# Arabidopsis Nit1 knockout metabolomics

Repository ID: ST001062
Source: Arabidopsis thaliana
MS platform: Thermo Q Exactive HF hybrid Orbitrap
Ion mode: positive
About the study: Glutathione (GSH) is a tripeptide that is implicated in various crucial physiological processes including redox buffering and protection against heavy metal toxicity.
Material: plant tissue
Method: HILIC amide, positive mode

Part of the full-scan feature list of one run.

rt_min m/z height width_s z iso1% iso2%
5.27 518.3251 3.7e6 2 1 26 -
5.27 558.2819 3.2e6 5 1 35 5
5.27 118.0653 2.4e6 43 - - -
5.27 96.0445 1.8e6 2 - - -
5.27 404.1955 9.6e5 4 - - -
5.30 520.3408 2.8e6 2 1 27 -
5.30 269.1024 2.8e6 5 1 17 -
5.30 202.1805 2.7e6 5 - - -
5.30 193.0897 1.2e6 4 1 9 -
5.31 324.1481 4.6e6 2 1 16 5
5.31 88.0759 4.0e6 10 - - -
5.31 102.1279 3.8e6 11 - - -
5.31 275.1106 1.6e6 2 - - -
5.31 396.2238 1.5e6 3 - - -
5.31 291.0845 1.5e6 2 - - -
5.31 332.1643 1.4e6 8 1 18 -
5.31 350.1275 1.4e6 3 1 20 -
5.31 428.1606 1.3e6 3 1 17 -
5.31 383.2185 1.3e6 3 1 24 -
5.31 421.1315 1.1e6 2 - - -
5.31 538.1933 9.3e5 3 1 31 -
5.31 175.0791 8.8e5 4 - - -
5.31 372.2025 8.3e5 2 - - -
5.33 370.1359 6.8e6 2 1 16 8
5.33 169.2573 5.6e6 3 1 5 -
5.33 287.1243 2.2e6 5 1 12 -
5.33 66.1156 1.8e6 4 - - -
5.33 84.0446 1.5e6 2 - - -
5.33 190.0721 1.3e6 2 - - -
5.33 110.0966 1.2e6 2 - - -
5.33 467.1193 9.3e5 2 1 18 -
5.34 132.0479 6.5e6 3 1 5 4
5.34 118.0653 2.1e6 6 - - -
5.34 513.1210 1.7e6 2 1 22 8
5.34 68.1297 1.5e6 4 - - -
5.35 346.1502 4.3e6 4 1 18 -
5.35 84.1261 1.0e6 4 - - -
5.35 520.3407 5.6e6 2 1 28 -
5.35 516.1719 9.1e5 3 1 25 -
5.35 114.0915 8.5e5 6 - - -
5.36 170.1403 4.2e6 5 1 7 -
5.36 464.2135 2.1e6 3 1 21 -
5.36 294.0977 1.1e6 3 1 15 -
5.37 130.0501 4.9e6 42 - - -
5.37 496.3406 4.7e6 2 1 25 5
5.37 485.1429 2.3e6 2 1 21 -
5.37 367.0795 1.0e6 2 1 17 -
5.37 147.0766 8.7e5 10 - - -
5.37 88.0507 8.2e5 3 - - -
5.38 127.0729 1.5e6 3 - - -
5.38 158.0814 6.2e6 4 - - -
5.38 76.0758 8.6e5 4 - - -
5.38 174.1127 8.4e5 5 - - -
5.39 298.1502 5.4e6 5 1 13 2
5.39 303.1056 4.3e6 3 1 13 7
5.39 319.0795 3.6e6 3 1 12 7
5.40 99.0555 6.4e6 3 1 6 26
5.40 81.0449 2.9e6 3 1 5 -
5.40 232.1296 9.0e5 4 1 12 -
5.41 88.0758 6.6e6 7 1 5 -
5.41 144.0657 3.4e6 4 1 9 -
5.42 310.1476 3.9e6 4 1 16 4
5.42 220.1083 8.5e5 3 - - -
5.43 518.3249 2.6e6 5 - - -
5.43 91.0543 1.3e6 2 - - -
5.44 719.1229 3.5e6 5 1 32 14
5.44 102.1279 3.0e6 14 - - -
5.44 387.1482 2.8e6 6 - - -
5.44 358.1344 1.9e6 2 - - -
5.44 366.1777 1.6e6 5 1 19 -
5.44 440.0783 9.4e5 5 - - -
5.44 502.1563 9.0e5 3 1 19 -
5.44 376.1609 8.3e5 6 - - -
5.45 104.1071 5.9e6 3 - - -
5.45 807.3457 2.1e6 5 1 47 -
5.45 91.0544 2.9e6 2 - - -
5.46 499.1056 2.2e6 3 1 19 -
5.47 270.1551 5.5e6 5 - - -
5.47 119.0493 3.6e6 3 1 12 -
5.47 234.1241 1.4e6 4 - - -
5.47 359.9826 9.5e5 3 - - -
5.47 89.5264 7.3e6 5 - - -
5.47 191.0487 6.4e6 6 1 9 -
5.47 385.1246 6.4e6 5 1 20 -
5.47 341.1634 5.8e6 4 1 16 4
5.47 89.5282 4.5e6 4 - - -
5.47 91.0544 4.2e6 3 1 11 -
5.47 225.0760 2.8e6 3 - - -
5.47 703.1492 2.8e6 4 1 34 -
5.47 126.0663 1.7e6 3 - - -
5.47 120.0657 1.6e6 3 - - -
5.47 460.1454 1.4e6 3 - - -
5.47 414.1619 1.3e6 4 - - -
5.47 488.1403 1.2e6 5 1 34 -
5.47 133.0609 1.1e6 7 - - -
5.47 154.0864 1.1e6 6 - - -
5.47 89.7773 1.1e6 5 - - -
5.47 316.1390 1.0e6 3 - - -
5.47 326.0636 9.2e5 5 - - -
5.47 356.2587 8.8e5 4 - - -
5.48 175.0392 7.3e6 4 1 11 -
5.48 147.0442 6.7e6 3 1 10 -
5.48 253.1285 4.3e6 5 - - -
5.48 340.0792 3.5e6 5 - - -
5.48 118.0653 2.5e6 18 - - -
5.48 287.1241 2.1e6 4 - - -
5.48 163.0868 9.5e5 5 - - -
5.48 279.0835 9.5e5 4 - - -
5.49 321.1086 7.0e6 4 1 16 -
5.49 307.1768 3.5e6 5 1 15 -
5.49 130.0653 1.3e6 4 - - -
5.49 103.0544 1.2e6 5 - - -
5.49 252.1091 1.0e6 3 - - -
5.49 85.0285 8.5e5 7 - - -
5.50 100.0758 7.5e6 10 - - -
5.51 158.0814 5.7e6 6 - - -
5.51 344.1168 4.4e6 3 1 19 -
5.52 146.0636 6.5e6 13 - - -
5.52 96.0809 5.7e6 3 1 7 -
5.52 453.1036 4.8e6 3 1 14 11
5.52 127.1231 3.6e6 2 - - -
5.52 436.0767 1.9e6 3 1 15 -
5.52 70.0653 2.0e6 1 - - -
5.52 394.0763 9.9e5 4 - - -
5.53 113.0234 6.6e6 1 1 12 -
5.53 229.1074 1.4e6 4 - - -
5.53 145.0497 1.3e6 6 - - -
5.54 148.0792 5.3e6 3 1 8 -
5.54 647.2719 4.4e6 3 1 44 6
5.54 310.1324 1.8e6 2 - - -
5.54 116.1072 1.1e6 4 - - -
5.54 395.1313 1.1e6 3 - - -
5.54 434.2026 1.0e6 4 - - -
5.54 457.2071 8.5e5 6 - - -
5.54 129.1024 2.8e6 15 - - -
5.54 191.1432 2.4e6 4 - - -
5.54 307.1229 1.1e6 5 - - -
5.54 352.1974 1.0e6 2 - - -
5.54 544.2760 9.4e5 3 - - -
5.55 74.0714 3.0e6 4 - - -
5.55 455.1315 8.3e5 2 - - -
5.56 127.1232 7.2e6 4 - - -
5.56 87.0742 2.0e6 2 - - -
5.56 245.1499 1.1e6 4 - - -
5.57 89.0728 6.5e6 3 1 5 -
5.57 333.1296 2.8e6 3 - - -
5.57 319.1142 1.2e6 2 - - -
5.57 322.1689 2.6e6 3 - - -
5.57 84.0810 1.9e6 6 - - -
5.57 87.8497 1.6e6 3 - - -
5.57 235.1003 1.3e6 4 - - -
5.57 275.1970 1.3e6 4 - - -
5.58 313.0325 6.2e6 6 1 13 9
5.58 87.8487 2.7e6 2 - - -
5.58 88.3031 2.7e6 3 - - -
5.58 406.1714 1.1e6 4 - - -
5.58 445.1477 1.0e6 2 - - -
5.58 283.2384 8.5e5 5 - - -
5.59 89.0941 1.8e6 5 - - -
5.59 301.1586 1.7e6 4 - - -
5.59 318.2028 1.3e6 3 - - -
5.59 88.3043 1.2e6 3 - - -
5.59 276.0800 1.1e6 6 - - -
5.59 534.4160 1.1e6 4 - - -
5.59 382.1716 9.4e5 3 - - -
5.60 88.0797 6.7e6 5 - - -
5.60 320.1346 1.0e6 7 - - -
5.61 297.0586 5.6e6 5 1 13 -
5.61 412.0326 3.4e6 4 1 13 -
5.61 231.1343 3.2e6 4 1 8 -
5.61 427.1009 1.1e6 5 - - -
5.62 185.1652 9.9e5 4 - - -
5.62 374.0767 4.0e6 3 1 15 14
5.62 212.0235 2.4e6 3 - - -
5.62 229.1074 2.2e6 4 1 13 -
5.62 312.1294 2.0e6 4 - - -
5.62 396.0587 1.7e6 3 - - -
5.62 341.0873 1.5e6 4 1 24 -
5.62 85.0286 8.8e5 4 - - -
5.63 112.0871 6.0e6 2 1 6 -
5.63 363.0693 5.1e6 4 1 17 -
5.63 287.1106 5.0e6 3 1 11 -
5.63 104.1072 3.1e6 2 - - -
5.63 208.0689 1.7e6 4 - - -
5.63 145.0497 1.7e6 4 1 6 53
5.63 385.1248 1.5e6 3 1 18 -
5.63 538.1331 1.4e6 4 1 27 -
5.63 719.1232 1.1e6 4 1 34 -
5.63 333.0587 9.2e5 3 - - -
5.64 89.0792 7.2e6 2 - - -
5.64 158.0814 6.6e6 4 - - -
5.64 368.1920 2.4e6 3 1 26 -
5.64 179.0740 1.9e6 3 - - -
5.64 161.0633 1.5e6 3 1 8 57
5.64 118.0864 1.5e6 7 - - -
5.64 556.2399 1.0e6 3 1 34 -
5.64 363.1089 9.3e5 3 - - -
5.64 389.1214 8.5e5 2 - - -
5.64 298.1151 8.2e5 3 - - -
5.65 386.1450 3.1e6 4 1 17 -
5.65 345.1299 2.6e6 4 1 15 -
5.65 310.1866 8.4e5 4 - - -
5.66 156.1134 5.5e6 5 1 7 -
5.66 466.2935 3.7e6 4 1 24 -
5.66 219.1530 2.8e6 3 1 9 6
5.66 452.1305 2.6e6 4 1 25 -
5.67 517.2037 6.8e6 3 1 23 6
5.67 104.1071 2.9e6 2 - - -
5.67 84.0446 1.7e6 23 - - -
5.67 268.1040 1.4e6 3 - - -
5.67 584.2336 1.3e6 3 1 36 -
5.67 430.1572 1.2e6 3 1 18 -
5.67 134.1177 1.1e6 5 - - -
5.67 187.1557 8.4e5 4 - - -
5.68 102.1279 2.6e6 13 - - -
5.68 156.1134 5.0e6 2 - - -
5.68 113.0477 3.0e6 3 - - -
5.68 224.0913 2.3e6 2 - - -
5.68 95.0242 1.1e6 3 - - -
5.68 511.1585 1.1e6 3 1 28 -
5.68 92.0370 9.8e5 5 - - -
5.68 495.1634 9.1e5 3 1 21 -
5.69 490.2290 1.5e6 4 1 29 -
5.69 614.2453 1.3e6 2 1 22 -
5.69 220.1196 1.0e6 3 1 7 -
5.70 568.2510 2.3e6 2 1 33 -
5.70 74.0601 1.5e6 2 - - -
5.70 319.1076 1.1e6 2 - - -
5.70 103.0616 1.1e6 2 - - -
5.71 120.1021 2.0e6 8 1 8 -
5.71 439.1970 1.4e6 4 - - -
5.71 250.1289 1.4e6 5 1 14 -
5.71 158.0814 6.8e6 3 - - -
5.71 457.2074 5.8e6 6 1 24 5
5.71 208.0642 3.0e6 3 1 9 11
5.71 191.1432 2.0e6 4 1 11 -
5.71 237.1125 1.9e6 4 1 13 -
5.71 127.0867 1.8e6 2 - - -
5.72 74.0602 5.3e6 3 - - -
5.72 276.1268 3.2e6 2 - - -
5.72 118.0653 2.2e6 6 - - -
5.72 163.0400 2.2e6 1 - - -
5.72 474.2341 1.2e6 4 1 25 -
5.72 473.2025 1.2e6 4 1 23 -
5.72 225.1488 8.8e5 4 - - -
5.73 178.0358 1.2e6 4 - - -
5.74 616.0864 7.3e6 3 1 20 16
5.74 114.0374 4.6e6 3 1 5 -
5.74 422.0614 3.4e6 3 1 16 12
5.74 82.0652 2.9e6 3 1 4 -
5.74 294.1010 2.3e6 3 - - -
5.74 130.0687 2.1e6 3 - - -
5.74 81.0216 1.4e6 3 - - -
5.74 504.1577 1.3e6 3 1 22 -
5.74 85.5242 1.3e6 3 - - -
5.74 212.0591 1.1e6 3 - - -
5.74 404.0507 1.0e6 3 - - -
5.74 81.0231 9.9e5 3 - - -
5.74 456.1144 9.6e5 3 - - -
5.74 85.5258 8.7e5 3 - - -
5.74 291.0723 8.7e5 3 - - -
5.74 439.0880 8.3e5 4 - - -
5.74 92.0370 8.3e5 4 - - -
5.75 163.0402 3.8e6 2 - - -
5.75 309.0830 1.8e6 3 - - -
5.75 87.0265 1.8e6 3 - - -
5.75 422.1660 9.6e5 3 - - -
5.75 128.0529 8.3e5 3 - - -
5.75 209.1540 1.1e6 6 1 12 -
5.75 103.0578 8.8e5 3 - - -
5.75 763.1580 8.5e5 3 1 28 -
5.76 158.0814 7.0e6 2 - - -
5.77 113.0711 5.8e6 3 1 4 -
5.77 275.1428 5.2e6 7 1 13 5
5.77 272.1133 4.1e6 3 1 11 -
5.77 267.0836 1.7e6 3 - - -
5.78 314.1814 9.6e5 4 - - -
5.79 625.1772 7.3e6 3 1 31 8
5.79 243.0996 2.4e6 3 1 7 -
5.79 400.1462 8.2e5 4 - - -
5.80 158.0814 7.5e6 3 - - -
5.80 156.1134 4.1e6 3 - - -
5.80 235.1193 1.5e6 3 1 11 -
5.80 360.0608 8.5e5 4 - - -
5.81 573.4886 6.9e6 2 1 45 -
5.81 575.5043 6.1e6 3 1 38 11
5.81 388.1608 3.9e6 3 1 18 -
5.81 343.0886 3.7e6 3 1 11 8
5.81 631.2771 3.1e6 3 1 41 19
5.81 850.5448 3.0e6 2 1 44 -
5.81 852.5600 2.5e6 3 1 41 16
5.81 305.0872 2.0e6 4 1 14 -
5.81 833.5186 1.5e6 3 1 50 -
5.81 835.5335 1.3e6 3 1 45 18
5.81 116.1072 1.1e6 4 - - -
5.81 143.0341 9.6e5 4 - - -
5.81 207.1383 8.9e5 3 - - -
5.81 188.1283 8.9e5 33 - - -
5.81 492.2083 8.7e5 2 1 22 -
5.81 298.1501 1.7e6 5 1 16 -
5.82 119.0163 2.8e6 8 1 5 5
5.82 170.1178 1.8e6 33 1 8 -
5.82 84.0445 1.5e6 2 - - -
5.83 225.0760 4.7e6 3 1 11 -
5.83 490.2290 1.9e6 3 1 27 -
5.83 104.1072 1.7e6 10 - - -
5.83 500.1769 1.4e6 3 1 18 -
5.83 338.1240 1.3e6 2 1 16 -
5.83 305.1500 1.2e6 3 1 16 -
5.83 355.1182 1.1e6 2 1 22 -
5.83 205.1227 9.4e5 3 - - -
5.83 263.1792 9.3e5 3 1 19 -
5.84 425.0850 1.5e6 4 1 19 -
5.84 409.1112 1.2e6 4 - - -
5.84 158.0273 5.0e6 13 1 6 4
5.84 216.0857 4.8e6 26 1 13 -
5.84 144.0657 3.5e6 3 1 6 -
5.84 228.0982 2.6e6 3 1 10 -
5.84 141.0006 1.8e6 24 1 7 -
5.84 152.0742 1.6e6 3 - - -
5.84 538.1330 1.1e6 3 - - -
5.86 146.0636 5.5e6 6 - - -
5.86 312.1083 3.5e6 4 1 16 -
5.86 265.1187 1.0e6 4 1 16 -
5.86 116.0708 1.0e6 14 - - -
5.88 112.0395 2.9e6 8 - - -
5.88 102.1279 2.1e6 6 - - -
5.88 146.9805 9.1e5 13 - - -
5.88 501.1876 2.4e6 3 1 28 7
5.88 134.0636 1.7e6 3 - - -
5.88 471.1769 1.2e6 3 1 29 -
5.89 172.0970 3.0e6 3 1 10 -
5.89 204.0692 8.3e5 3 - - -
5.90 314.0922 3.7e6 4 1 12 -
5.90 144.9824 1.8e6 27 1 6 -
5.90 379.0794 1.5e6 4 1 14 -
5.91 156.1134 5.6e6 10 1 8 -
5.91 374.1451 4.3e6 3 1 20 -
5.91 358.1500 3.6e6 4 1 20 -
5.91 172.1194 1.6e6 3 - - -
5.91 633.2928 1.5e6 3 1 34 -
5.91 102.0915 1.5e6 4 - - -
5.91 327.1479 1.3e6 3 1 15 -
5.91 310.0781 1.0e6 3 - - -
5.91 339.1081 9.1e5 3 1 16 -
5.91 395.0745 8.8e5 2 - - -
5.91 617.1487 8.5e5 3 1 29 -
5.91 165.0946 2.7e6 3 1 11 -
5.91 84.0446 1.6e6 6 - - -
5.91 147.0766 1.5e6 8 - - -
5.91 66.1280 1.3e6 2 - - -
5.91 633.1226 1.3e6 3 1 30 -
5.92 433.1136 3.8e6 3 1 24 5
5.92 287.0554 1.9e6 3 1 16 -
5.93 552.2083 2.9e6 3 1 31 -
5.94 305.1501 1.9e6 3 1 16 -
5.94 385.1246 1.5e6 7 - - -
5.95 398.1849 5.1e6 3 1 18 4
5.95 703.1492 3.7e6 3 1 32 11
5.95 719.1230 1.8e6 4 1 34 13
5.95 219.1163 8.4e5 2 - - -
5.95 541.3593 8.2e5 3 - - -
5.95 340.0794 2.3e6 4 - - -
5.95 409.0904 8.4e5 3 - - -
5.96 130.0649 8.7e5 2 - - -
5.97 354.1764 5.1e6 3 1 16 -
5.97 175.0392 6.9e6 4 1 10 -
5.97 147.0442 4.0e6 4 1 9 8
5.97 383.1277 4.0e6 2 1 21 -
5.97 381.1122 3.3e6 2 1 19 -
5.97 344.1029 1.9e6 2 - - -
5.97 175.1484 1.2e6 2 - - -
5.97 92.0370 8.4e5 6 - - -
5.98 147.0476 6.9e6 3 1 9 5
5.98 312.1083 4.9e6 3 1 13 -
5.98 496.1061 4.0e6 2 1 16 -
5.98 500.1557 3.6e6 2 1 24 -
5.98 479.0797 3.5e6 2 1 18 5
5.98 366.1012 2.4e6 2 1 15 -
5.98 221.0846 2.0e6 2 1 7 -
5.98 119.0493 2.0e6 4 - - -
5.98 365.0932 1.9e6 2 - - -
5.98 478.2133 1.8e6 2 - - -
5.98 91.0544 1.8e6 5 - - -
5.98 558.1911 1.7e6 2 1 28 15
5.98 119.0527 1.4e6 3 - - -
5.98 396.1384 1.3e6 2 - - -
5.98 99.7785 1.2e6 2 - - -
5.98 380.1040 1.2e6 2 - - -
5.98 219.0591 1.2e6 3 - - -
5.98 132.0809 9.3e5 2 - - -
5.98 171.0920 9.1e5 2 - - -
5.98 381.2027 8.8e5 2 1 32 -
5.98 99.7806 8.2e5 2 - - -
5.99 117.0574 9.7e5 2 - - -
5.99 448.2026 1.5e6 2 - - -
5.99 528.1808 9.8e5 2 - - -
6.01 418.1920 1.5e6 2 - - -
6.02 209.0547 4.4e6 3 1 11 -
6.02 483.1223 3.4e6 3 1 21 3
